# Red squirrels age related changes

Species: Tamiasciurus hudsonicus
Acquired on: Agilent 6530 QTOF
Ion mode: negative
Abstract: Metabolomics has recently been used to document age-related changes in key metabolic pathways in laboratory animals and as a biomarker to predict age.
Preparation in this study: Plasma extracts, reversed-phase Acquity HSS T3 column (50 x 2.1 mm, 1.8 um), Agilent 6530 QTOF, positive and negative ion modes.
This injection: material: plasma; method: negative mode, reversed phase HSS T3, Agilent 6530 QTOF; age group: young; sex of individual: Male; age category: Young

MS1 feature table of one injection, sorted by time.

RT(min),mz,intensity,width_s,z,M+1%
22.96,951.693,6.0e3,4,1,56
22.96,843.639,5.8e3,3,1,52
22.96,305.179,5.6e3,3,1,24
22.96,715.445,3.9e3,5,-,-
22.96,644.441,3.9e3,4,-,-
22.96,447.348,3.9e3,3,-,-
22.96,589.449,3.8e3,2,-,-
22.96,379.177,3.6e3,4,-,-
22.96,485.210,3.2e3,6,-,-
22.96,446.172,3.2e3,4,1,39
22.96,407.123,3.0e3,3,1,32
22.96,680.430,3.0e3,5,-,-
22.96,118.925,2.6e3,5,-,-
22.96,409.187,2.6e3,4,-,-
22.96,98.939,2.6e3,10,-,-
22.96,379.267,2.4e3,10,-,-
22.96,293.180,2.3e3,4,-,-
22.96,423.347,2.2e3,3,-,-
22.96,940.685,2.2e3,4,1,87
22.96,694.434,2.2e3,5,-,-
22.96,525.379,2.0e3,5,-,-
22.96,380.174,1.9e3,4,-,-
22.96,399.163,1.9e3,4,-,-
22.96,583.455,1.6e3,2,-,-
22.96,435.345,1.5e3,5,-,-
22.96,303.164,1.3e3,2,-,-
22.96,926.705,8.6e3,4,1,75
22.96,444.171,8.6e3,4,-,-
22.96,957.713,8.1e3,4,1,67
22.96,704.431,7.5e3,5,1,56
22.96,191.860,7.2e3,3,-,-
22.96,721.462,7.1e3,5,1,49
22.96,134.893,7.0e3,10,1,16
22.96,468.182,6.8e3,5,1,39
22.96,883.707,6.6e3,4,1,64
22.96,193.857,6.3e3,3,-,-
22.96,215.032,5.9e3,3,-,-
22.96,397.221,5.5e3,3,-,-
22.96,461.316,5.3e3,4,1,33
22.96,458.155,5.1e3,5,1,36
